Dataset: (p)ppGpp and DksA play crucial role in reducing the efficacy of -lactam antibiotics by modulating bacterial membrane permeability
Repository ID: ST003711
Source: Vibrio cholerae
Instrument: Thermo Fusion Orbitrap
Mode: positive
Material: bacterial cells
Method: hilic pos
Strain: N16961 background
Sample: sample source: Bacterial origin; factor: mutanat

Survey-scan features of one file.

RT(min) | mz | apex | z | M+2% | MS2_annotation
0.84 | 668.0743 | 8.9e4 | - | - |
0.87 | 492.3240 | 1.0e6 | 1 | - |
0.87 | 603.4035 | 6.4e5 | 1 | 6 |
0.87 | 475.2973 | 3.2e5 | 1 | - | C28H44O4P+
0.87 | 533.3503 | 2.7e5 | - | - |
0.87 | 591.4035 | 2.0e5 | - | - |
0.87 | 417.1263 | 2.0e5 | - | - |
0.87 | 513.2532 | 1.2e5 | 1 | - |
0.87 | 520.3552 | 9.7e4 | - | - |
0.90 | 504.3240 | 4.2e6 | 1 | 5 |
0.90 | 545.3505 | 1.2e6 | 1 | - |
0.90 | 532.3550 | 5.0e5 | 1 | - |
0.90 | 525.2530 | 4.8e5 | 1 | 5 |
0.90 | 460.2940 | 3.8e5 | 1 | - |
0.90 | 336.3109 | 3.6e5 | 1 | - |
0.90 | 416.2678 | 3.2e5 | - | - |
0.90 | 343.0743 | 3.0e5 | - | - |
0.90 | 487.2973 | 2.6e5 | 1 | - |
0.90 | 403.1107 | 1.7e5 | 1 | - |
0.90 | 488.3253 | 1.2e5 | - | - |
0.90 | 444.2991 | 1.1e5 | - | - |
0.90 | 364.3422 | 1.0e5 | - | - |
0.90 | 389.0949 | 1.0e5 | - | - |
0.90 | 319.2843 | 9.5e4 | 1 | - |
0.93 | 380.3371 | 2.1e5 | 1 | - |
0.93 | 424.3634 | 1.5e5 | 1 | - |
0.93 | 481.2233 | 1.5e5 | - | - |
0.93 | 468.3896 | 1.3e5 | 1 | - |
0.96 | 738.5280 | 8.8e6 | 1 | 11 | PG 32:1, C38H73O10P [M+NH4]+
0.96 | 736.5126 | 4.1e6 | 1 | - | PG 32:2, C38H71O10P [M+NH4]+
0.96 | 764.5437 | 3.8e6 | 1 | 9 | PG 34:2, C40H75O10P [M+NH4]+
0.96 | 549.4880 | 2.6e6 | 1 | 8 | C35H65O4+
0.96 | 547.4722 | 1.1e6 | 1 | - |
0.96 | 575.5035 | 9.1e5 | 1 | 5 |
0.96 | 759.4572 | 9.0e5 | 1 | 9 |
0.96 | 721.5016 | 8.3e5 | 1 | 10 | C38H73O10P [M+H]+
0.96 | 785.4727 | 4.7e5 | 1 | - |
0.96 | 757.4419 | 4.3e5 | 1 | - |
0.96 | 712.5124 | 4.0e5 | 1 | - |
0.96 | 719.4857 | 3.6e5 | 1 | - |
0.96 | 747.5162 | 2.7e5 | 1 | - | C40H76O10P+
0.96 | 792.5749 | 1.9e5 | 1 | 12 | PG 36:2, C42H79O10P [M+NH4]+
0.96 | 771.4802 | 1.3e5 | - | - |
0.96 | 693.4703 | 1.0e5 | - | - |
0.99 | 698.4991 | 1.1e6 | 1 | - | C42H68NO7+
0.99 | 711.4960 | 1.1e6 | - | - |
0.99 | 710.4968 | 9.6e5 | - | - | PG 30:1, C36H69O10P [M+NH4]+
0.99 | 521.4566 | 3.5e5 | 1 | - | C33H61O4+
0.99 | 523.4723 | 1.8e5 | 1 | - |
0.99 | 731.4262 | 1.0e5 | 1 | - |
0.99 | 684.4816 | 9.7e4 | - | - |
0.99 | 708.4811 | 9.3e4 | - | - |
1.02 | 670.4679 | 4.2e6 | 1 | - | C40H64NO7+
1.02 | 548.3008 | 1.2e6 | - | - |
1.02 | 315.2531 | 1.1e6 | 1 | - | Dibutyl sebacate, C18H34O4 [M+H]+
1.02 | 716.4007 | 9.7e5 | 1 | - |
1.02 | 691.3971 | 9.4e5 | - | - |
1.02 | 531.2742 | 5.6e5 | 1 | - |
1.02 | 332.2796 | 3.3e5 | - | - | C18H34O4 [M+NH4]+
1.02 | 642.4365 | 2.8e5 | - | - | C38H60NO7+
1.05 | 502.3163 | 3.4e6 | 1 | - | C29H44NO6+
1.05 | 434.3124 | 2.0e6 | 1 | - | C23H40N5O3+
1.05 | 485.2897 | 1.1e6 | 1 | - | C29H41O6+
1.05 | 512.5037 | 4.3e5 | - | - |
1.05 | 540.5349 | 2.4e5 | 1 | - |
1.05 | 409.2811 | 1.6e5 | - | - |
1.08 | 393.2862 | 7.9e7 | 1 | 2 |
1.08 | 376.2597 | 1.6e7 | 1 | 2 | C21H34N3O3+
1.08 | 414.2156 | 6.5e6 | - | - |
1.08 | 768.5376 | 5.8e6 | 1 | 10 |
1.08 | 789.4671 | 2.4e6 | 1 | - |
1.08 | 751.5115 | 7.6e5 | 1 | - |
1.08 | 398.2413 | 6.9e5 | 1 | - |
1.08 | 421.3173 | 4.7e5 | 1 | - |
1.08 | 773.4938 | 2.6e5 | 1 | - |
1.08 | 392.2549 | 2.1e5 | - | - |
1.08 | 325.2375 | 1.6e5 | - | - |
1.08 | 438.3793 | 1.6e5 | - | - |
1.08 | 427.2467 | 1.5e5 | - | - |
1.08 | 550.4466 | 1.4e5 | - | - |
1.08 | 449.3492 | 1.4e5 | - | - |
1.08 | 452.3940 | 1.4e5 | - | - |
1.08 | 496.4206 | 1.4e5 | 1 | - |
1.08 | 267.1720 | 1.2e5 | - | - |
1.08 | 394.3523 | 9.7e4 | - | - |
1.11 | 432.2382 | 1.5e8 | 1 | 4 |
1.11 | 415.2119 | 9.4e7 | 1 | 4 |
1.11 | 846.4420 | 2.5e7 | 1 | 16 |
1.11 | 119.0856 | 3.2e6 | 1 | - |
1.11 | 281.1384 | 2.5e6 | 1 | - | C15H21O5+
1.11 | 397.2010 | 1.3e6 | 1 | - | C24H29O5+
1.11 | 295.1177 | 1.3e6 | 1 | - | C15H19O6+
1.11 | 828.4195 | 1.2e6 | 1 | - |
1.11 | 437.1933 | 8.7e5 | 1 | - |
1.11 | 135.0805 | 8.6e5 | 1 | - | C9H11O+
1.11 | 446.2535 | 1.8e5 | - | - |
1.11 | 526.4312 | 1.8e5 | - | - |
1.11 | 482.4047 | 1.8e5 | - | - |
1.11 | 851.3974 | 1.7e5 | 1 | - |
1.11 | 570.4576 | 1.6e5 | - | - |
1.11 | 512.4152 | 1.6e5 | 1 | - |
1.11 | 372.3475 | 1.6e5 | - | - |
1.11 | 468.3901 | 1.5e5 | - | - |
1.11 | 107.0856 | 1.4e5 | - | - |
1.11 | 556.4421 | 1.4e5 | 1 | - |
1.11 | 516.2953 | 1.4e5 | - | - |
1.11 | 614.4836 | 1.3e5 | - | - |
1.11 | 277.1071 | 1.3e5 | - | - |
1.11 | 540.4466 | 1.3e5 | - | - |
1.11 | 105.8984 | 1.3e5 | - | - |
1.11 | 424.3643 | 1.2e5 | - | - |
1.11 | 279.1227 | 1.1e5 | - | - |
1.11 | 127.0391 | 9.0e4 | - | - |
1.14 | 453.1675 | 1.9e7 | 1 | 7 |
1.14 | 867.3710 | 5.2e6 | 1 | 16 |
1.14 | 344.3160 | 2.1e5 | 1 | - |
1.14 | 432.1260 | 1.9e5 | - | - |
1.14 | 422.3482 | 1.6e5 | - | - |
1.14 | 432.3435 | 1.6e5 | - | - |
1.14 | 658.5097 | 1.1e5 | - | - |
1.14 | 600.4676 | 1.0e5 | - | - |
1.14 | 300.2898 | 9.9e4 | - | - |
1.14 | 387.3108 | 9.8e4 | - | - |
1.14 | 415.3109 | 9.7e4 | - | - |
1.14 | 133.0648 | 9.1e4 | - | - |
1.17 | 272.2584 | 4.5e5 | 1 | - | C16H34NO2+
1.17 | 506.2747 | 3.7e5 | 1 | - | C27H40NO8+
1.17 | 488.3006 | 2.2e5 | 1 | - |
1.17 | 238.0993 | 1.8e5 | - | - |
1.17 | 244.2271 | 1.4e5 | - | - |
1.17 | 316.2847 | 1.2e5 | - | - |
1.17 | 472.3628 | 1.1e5 | - | - |
1.17 | 681.4946 | 9.4e4 | 2 | - |
1.17 | 659.4810 | 8.9e4 | 2 | - |
1.20 | 473.2647 | 5.2e6 | 1 | 4 |
1.20 | 460.2693 | 1.6e6 | 1 | 4 | C26H38NO6+
1.20 | 511.3028 | 4.9e5 | 1 | - |
1.20 | 493.2923 | 4.1e5 | 1 | - |
1.20 | 311.2581 | 4.0e5 | 1 | - | C19H35O3+
1.20 | 449.2663 | 3.8e5 | 1 | - |
1.20 | 313.2737 | 2.2e5 | 1 | - |
1.20 | 527.2041 | 1.5e5 | - | - |
1.20 | 448.2331 | 1.4e5 | - | - |
1.20 | 339.2895 | 1.3e5 | - | - |
1.23 | 485.2874 | 1.5e6 | 1 | - | C22H46O9P+
1.23 | 467.2769 | 1.1e6 | 1 | - |
1.23 | 483.2716 | 5.3e5 | 1 | - | C22H43O9P [M+H]+
1.23 | 523.2432 | 3.7e5 | - | - |
1.23 | 465.2612 | 3.5e5 | 1 | - |
1.23 | 521.2275 | 1.5e5 | - | - |
1.23 | 447.2508 | 1.1e5 | 1 | - |
1.23 | 561.1992 | 8.9e4 | - | - |
1.26 | 316.2120 | 7.2e5 | - | - | C16H30NO5+
1.26 | 501.3533 | 1.4e5 | - | - |
1.26 | 112.8958 | 1.3e5 | - | - |
1.29 | 332.2796 | 1.1e5 | - | - |
1.29 | 744.5540 | 9.2e4 | - | - |
1.32 | 690.5070 | 4.2e6 | 1 | 9 |
1.32 | 688.4913 | 3.7e6 | 1 | - |
1.32 | 716.5226 | 2.2e6 | 1 | - | PE 34:2, C39H74NO8P [M+H]+
1.32 | 662.4755 | 1.3e6 | 1 | - |
1.32 | 351.2490 | 4.7e5 | - | - |
1.32 | 660.4599 | 2.8e5 | 1 | - |
1.32 | 758.4965 | 2.2e5 | 1 | - |
1.32 | 344.3159 | 2.1e5 | - | - |
1.34 | 290.2691 | 1.0e7 | 1 | - | C16H36NO3+
1.34 | 356.3523 | 1.3e6 | 1 | - |
1.34 | 485.3585 | 8.9e5 | 1 | 5 | C26H49N2O6+
1.34 | 243.1830 | 7.5e5 | 2 | - |
1.34 | 343.2956 | 4.6e5 | 1 | - |
1.34 | 907.5785 | 3.6e5 | - | - |
1.34 | 521.3352 | 2.7e5 | - | - |
1.34 | 288.2897 | 2.5e5 | 1 | - |
1.34 | 931.5785 | 2.5e5 | - | - |
1.34 | 436.2823 | 2.4e5 | 1 | - |
1.34 | 334.2952 | 2.2e5 | - | - |
1.34 | 400.3786 | 2.0e5 | 1 | - |
1.34 | 664.4930 | 2.0e5 | 1 | - |
1.34 | 402.3943 | 1.9e5 | 1 | - |
1.34 | 371.3269 | 1.6e5 | - | - |
1.34 | 316.3211 | 1.5e5 | - | - |
1.34 | 634.4441 | 1.4e5 | 1 | - |
1.34 | 466.2927 | 1.4e5 | - | - |
1.34 | 165.0758 | 1.2e5 | - | - |
1.34 | 372.3472 | 1.1e5 | 1 | - |
1.34 | 704.4870 | 1.1e5 | - | - |
1.34 | 260.2585 | 1.1e5 | - | - |
1.34 | 274.2179 | 1.0e5 | - | - |
1.34 | 581.2396 | 9.9e4 | - | - |
1.34 | 272.2587 | 9.8e4 | - | - |
1.34 | 706.5023 | 9.4e4 | - | - |
1.34 | 468.3083 | 9.4e4 | - | - |
1.34 | 842.4943 | 9.0e4 | - | - |
1.37 | 274.2742 | 5.0e7 | 1 | 1 |
1.37 | 454.2930 | 2.3e7 | 1 | 3 | LPE 16:0, C21H44NO7P [M+H]+
1.37 | 302.3055 | 1.7e7 | 1 | 50 |
1.37 | 452.2774 | 1.5e7 | 1 | - | LPE 16:1, C21H42NO7P [M+H]+
1.37 | 480.3087 | 1.5e7 | 1 | 4 | LPE 18:1, C23H46NO7P [M+H]+
1.37 | 318.3004 | 8.2e6 | 1 | 1 |
1.37 | 330.3368 | 5.6e6 | 1 | 39 | C20H44NO2+
1.37 | 246.2429 | 4.3e6 | 1 | 1 | C14H32NO2+
1.37 | 346.3316 | 2.6e6 | 1 | 2 |
1.37 | 426.2615 | 2.1e6 | 1 | 2 |
1.37 | 374.3629 | 1.5e6 | 1 | - |
1.37 | 492.2486 | 9.7e5 | 1 | 4 |
1.37 | 304.2483 | 7.6e5 | 1 | - |
1.37 | 337.1048 | 7.3e5 | 1 | 7 |
1.37 | 490.2330 | 6.8e5 | 1 | 8 |
1.37 | 230.2479 | 6.1e5 | 1 | - |
1.37 | 518.2643 | 5.8e5 | 1 | 4 | C23H46KNO7P+
1.37 | 358.3680 | 4.5e5 | 1 | - |
1.37 | 905.5628 | 4.2e5 | 1 | - |
1.37 | 494.3241 | 4.0e5 | 1 | - |
1.37 | 933.5940 | 3.9e5 | - | - |
1.37 | 258.2792 | 3.6e5 | - | - |
1.37 | 306.2639 | 3.5e5 | 1 | - |
1.37 | 286.3104 | 3.1e5 | - | - |
1.37 | 299.1490 | 2.9e5 | - | - |
1.37 | 364.2611 | 2.5e5 | 1 | - |
1.37 | 482.3243 | 2.5e5 | 1 | - |
1.37 | 362.3265 | 2.4e5 | 1 | - |
1.37 | 311.2581 | 1.9e5 | - | - |
1.37 | 356.2561 | 1.7e5 | - | - |
1.37 | 256.2999 | 1.6e5 | - | - |
1.37 | 244.2635 | 1.4e5 | - | - |
1.37 | 476.2746 | 1.3e5 | - | - |
1.37 | 424.2459 | 1.2e5 | - | - |
1.37 | 316.1756 | 1.1e5 | - | - |
1.37 | 464.2175 | 1.0e5 | - | - |
1.37 | 314.3417 | 9.0e4 | - | - |
1.37 | 440.2770 | 9.0e4 | - | - |
1.40 | 530.2046 | 1.5e5 | 1 | - |
1.40 | 556.2201 | 1.0e5 | 1 | - |
1.46 | 245.1860 | 1.4e5 | 1 | - |
1.49 | 298.0970 | 6.4e5 | 1 | 5 | 5'-methylthioadenosine, C11H15N5O3S [M+H]+
1.49 | 164.0931 | 2.4e5 | 1 | - |
1.49 | 136.9402 | 1.9e5 | - | - |
1.52 | 296.1355 | 2.0e6 | 1 | 1 |
1.55 | 123.0554 | 1.1e5 | 1 | - | C6H7N2O+
1.55 | 114.8929 | 1.1e5 | - | - |
1.61 | 112.8959 | 3.2e5 | - | - |
1.70 | 330.3368 | 8.7e5 | 1 | - | C20H44NO2+
1.70 | 79.0214 | 5.0e5 | 1 | 6 |
1.73 | 302.3055 | 3.4e6 | 1 | 2 |
1.73 | 754.9257 | 1.1e5 | - | - |
1.79 | 274.2742 | 1.2e7 | 1 | 1 |
1.79 | 311.0986 | 3.9e5 | 1 | - | C12H15N4O6+
1.84 | 168.0656 | 2.2e5 | 1 | - | C8H10NO3+
1.93 | 262.2377 | 1.5e5 | 1 | - |
1.96 | 735.9933 | 2.6e5 | - | - |
1.96 | 730.0021 | 1.4e5 | - | - |
1.99 | 218.2116 | 1.5e6 | 1 | 1 |
2.02 | 432.2383 | 1.6e6 | 1 | 4 |
2.02 | 393.2862 | 8.2e5 | 1 | - |
2.02 | 480.3086 | 6.0e5 | 1 | 4 | LPE 18:1, C23H46NO7P [M+H]+
2.05 | 731.9991 | 2.8e5 | - | - |
2.08 | 454.2930 | 1.0e6 | 1 | 3 | LPE 16:0, C21H44NO7P [M+H]+
2.08 | 452.2773 | 4.9e5 | 1 | - | LPE 16:1, C21H42NO7P [M+H]+
2.23 | 336.0532 | 2.7e5 | - | - |
2.26 | 340.0474 | 4.4e5 | - | - |
2.26 | 446.0538 | 1.9e5 | 1 | 64 |
2.26 | 872.0764 | 1.4e5 | - | - |
2.26 | 605.0635 | 1.3e5 | 1 | 95 |
2.26 | 658.0666 | 9.7e4 | 1 | 101 |
2.29 | 713.0673 | 4.3e6 | 1 | 79 |
2.29 | 711.0703 | 3.7e6 | 1 | - |
2.29 | 717.0612 | 2.0e6 | 1 | 43 |
2.29 | 709.0732 | 1.9e6 | 1 | - |
2.29 | 338.0503 | 5.4e5 | - | - |
2.29 | 285.0471 | 5.0e5 | - | - |
2.29 | 707.0759 | 4.3e5 | - | - |
2.29 | 552.0603 | 4.1e5 | - | - |
2.29 | 554.0573 | 3.6e5 | 1 | 36 |
2.29 | 553.0588 | 3.5e5 | - | - |
2.29 | 287.0441 | 3.4e5 | - | - |
2.29 | 283.0500 | 3.2e5 | - | - |
2.29 | 721.0549 | 2.6e5 | 1 | 24 |
2.29 | 177.0435 | 2.5e5 | - | - |
2.29 | 716.0607 | 2.5e5 | - | - |
2.29 | 551.0618 | 2.5e5 | - | - |
2.29 | 179.0406 | 2.4e5 | - | - |
2.29 | 499.0570 | 2.0e5 | 1 | 74 |
2.29 | 391.0535 | 1.8e5 | - | - |
2.29 | 342.0444 | 1.8e5 | - | - |
2.29 | 393.0506 | 1.8e5 | - | - |
2.29 | 444.0568 | 1.7e5 | 1 | - |
2.29 | 874.0735 | 1.7e5 | 1 | 62 |
2.29 | 550.0633 | 1.6e5 | - | - |
2.29 | 873.0750 | 1.6e5 | - | - |
2.29 | 497.0599 | 1.5e5 | 1 | - |
2.29 | 289.0411 | 1.1e5 | - | - |
2.29 | 395.0477 | 9.5e4 | - | - |
2.29 | 871.0779 | 8.8e4 | - | - |
2.35 | 733.9962 | 3.3e5 | 1 | - |
2.35 | 332.3312 | 3.2e5 | 1 | 4 | C23H42N+
2.35 | 737.9903 | 1.6e5 | - | - |
2.41 | 326.1096 | 1.4e6 | 1 | 1 |
2.41 | 231.1704 | 3.6e5 | 1 | - | C11H23N2O3+
2.41 | 152.0567 | 1.4e5 | - | - |
2.41 | 754.9258 | 1.1e5 | - | - |
2.41 | 752.9287 | 1.0e5 | - | - |
2.41 | 756.9228 | 9.4e4 | - | - |
2.44 | 124.0394 | 6.2e6 | 1 | - | C6H6NO2+
2.44 | 136.0619 | 2.9e5 | - | - | C5H6N5+
2.46 | 304.3001 | 2.5e6 | 1 | 2 | C21H38N [M]+
2.46 | 432.2381 | 1.1e6 | 1 | 3 |
2.46 | 273.0844 | 9.6e5 | 1 | - | C10H9N8O2+
2.46 | 415.2116 | 7.6e5 | 1 | 3 |
2.46 | 393.2861 | 6.6e5 | 1 | - |
2.46 | 473.2647 | 4.3e5 | 1 | 4 |
2.46 | 274.2741 | 2.0e5 | 1 | - |
2.46 | 538.2436 | 1.9e5 | 1 | - |
2.46 | 376.2595 | 1.2e5 | - | - |
2.49 | 195.0989 | 1.5e5 | 1 | - |
2.52 | 364.0654 | 2.9e5 | 1 | 7 |
2.52 | 295.0663 | 1.1e5 | 1 | - |
2.52 | 136.9402 | 9.5e4 | - | - |
2.55 | 137.0459 | 1.8e7 | 1 | - |
2.55 | 159.0278 | 4.0e5 | 1 | - |
2.55 | 311.0402 | 3.8e5 | 1 | 7 | C10H8KN8O2+
2.55 | 453.1675 | 2.3e5 | 1 | 5 |
2.55 | 182.1036 | 1.3e5 | 1 | - |
2.55 | 356.9653 | 1.1e5 | 1 | 40 |
2.55 | 196.9836 | 8.9e4 | 1 | - |
2.58 | 175.0017 | 5.2e6 | 1 | 8 |
2.58 | 138.0429 | 2.4e5 | 1 | - |
2.58 | 212.9576 | 2.4e5 | 1 | 15 |
2.70 | 286.3105 | 9.0e4 | 1 | - |
2.73 | 332.2181 | 1.1e5 | 1 | - |
2.73 | 302.3054 | 8.9e4 | 1 | - | C18H40NO2+
2.76 | 256.2999 | 1.2e5 | 1 | - |
2.79 | 217.1547 | 1.2e5 | - | - |
2.81 | 268.1041 | 5.7e5 | 1 | - |
2.81 | 189.0734 | 1.3e5 | - | - |
2.84 | 291.0491 | 5.6e5 | 1 | 7 |
2.84 | 288.1919 | 1.5e5 | 1 | - | C13H26N3O4+
2.84 | 205.0473 | 1.1e5 | - | - |
2.84 | 166.0724 | 1.1e5 | 1 | - | C6H8N5O+
2.90 | 314.0638 | 7.7e6 | 1 | 7 |
2.90 | 573.1904 | 1.5e6 | 1 | 5 | C22H34N2NaO14+
2.90 | 321.1658 | 8.9e5 | 1 | 1 | C13H25N2O7+
2.90 | 298.0899 | 7.9e5 | 1 | 1 |
2.90 | 551.2083 | 6.1e5 | 1 | 5 | C22H35N2O14+
2.93 | 276.1079 | 8.5e6 | 1 | 1 | C11H18NO7+
2.93 | 589.1644 | 2.7e6 | 1 | 6 |
2.93 | 334.1610 | 1.1e6 | 1 | 1 |
2.93 | 352.0196 | 4.3e5 | 1 | 13 |
2.93 | 186.0761 | 2.7e5 | 1 | - | C8H12NO4+
2.93 | 138.0550 | 1.7e5 | - | - |
2.93 | 533.3797 | 1.5e5 | 1 | - |
2.93 | 336.0456 | 1.3e5 | 1 | - |
2.93 | 425.9521 | 1.2e5 | 1 | 49 |
2.96 | 258.2793 | 1.1e6 | 1 | 1 |
2.96 | 387.1511 | 1.3e5 | - | - |
2.99 | 274.2741 | 1.8e5 | 1 | - | C16H36NO2+
3.05 | 302.1964 | 1.0e7 | 1 | 1 |
3.05 | 233.1497 | 4.2e5 | - | - |
3.05 | 220.1180 | 4.1e5 | - | - | pantothenic acid, C9H17NO5 [M+H]+
3.05 | 258.1700 | 2.4e5 | 1 | - | C13H24NO4+
3.11 | 219.1340 | 2.3e5 | - | - |
3.11 | 290.1711 | 1.7e5 | 1 | - | C12H24N3O5+
3.11 | 345.2133 | 1.4e5 | 1 | - |
3.11 | 402.2124 | 1.1e5 | 1 | - | C19H32NO8+
3.11 | 263.1390 | 1.0e5 | - | - |
3.14 | 139.0503 | 2.6e6 | 1 | - | Urocanic acid, C6H6N2O2 [M+H]+
3.14 | 112.0507 | 1.5e6 | 1 | - |
3.14 | 223.0939 | 7.5e5 | 1 | - |
3.14 | 203.1390 | 9.4e4 | - | - | C9H19N2O3+
3.17 | 230.2480 | 8.4e6 | 1 | - |
3.17 | 341.2911 | 2.5e5 | - | - | C18H37N4O2+
3.17 | 150.0065 | 1.9e5 | 1 | 13 |
3.20 | 202.2166 | 9.0e5 | - | - |
3.20 | 288.2534 | 5.3e5 | - | - | C16H34NO3+
3.20 | 186.2216 | 1.1e5 | - | - |
3.23 | 114.0915 | 7.7e5 | 1 | - | C6H12NO+
3.23 | 112.8958 | 3.6e5 | - | - |
3.23 | 174.1852 | 3.4e5 | - | - |
3.23 | 244.2271 | 2.1e5 | - | - |
3.23 | 80.0496 | 1.7e5 | 1 | - | C5H6N+
3.23 | 74.0966 | 1.4e5 | 1 | - |
3.23 | 114.8928 | 1.1e5 | - | - |
3.23 | 259.1037 | 1.1e5 | 1 | - | C9H15N4O5+
3.23 | 130.1591 | 9.1e4 | - | - |
3.26 | 221.1698 | 2.4e5 | 2 | - |
3.26 | 441.3324 | 1.3e5 | 1 | - | C24H45N2O5+
3.26 | 323.0388 | 1.2e5 | 1 | 7 |
3.29 | 380.1312 | 1.8e5 | 1 | - |
3.34 | 285.0829 | 1.9e5 | 1 | - | C10H13N4O6+
3.34 | 380.9765 | 1.2e5 | 1 | 45 |
3.37 | 138.0428 | 1.2e5 | 1 | - |
3.40 | 314.1459 | 1.1e5 | - | - |
3.49 | 307.0440 | 7.2e6 | 1 | 7 |
3.49 | 575.1247 | 1.4e6 | 1 | 2 |
3.49 | 291.0700 | 5.3e5 | - | - |
3.49 | 267.0724 | 3.2e5 | - | - | C10H11N4O5+
3.49 | 559.1507 | 2.1e5 | 1 | 5 | C20H24N8NaO10+
3.49 | 138.0429 | 1.3e5 | - | - |
3.49 | 613.0805 | 1.3e5 | 1 | 14 |
3.49 | 344.9998 | 1.1e5 | 1 | - |
3.49 | 246.2427 | 9.0e4 | 1 | - | C14H32NO2+
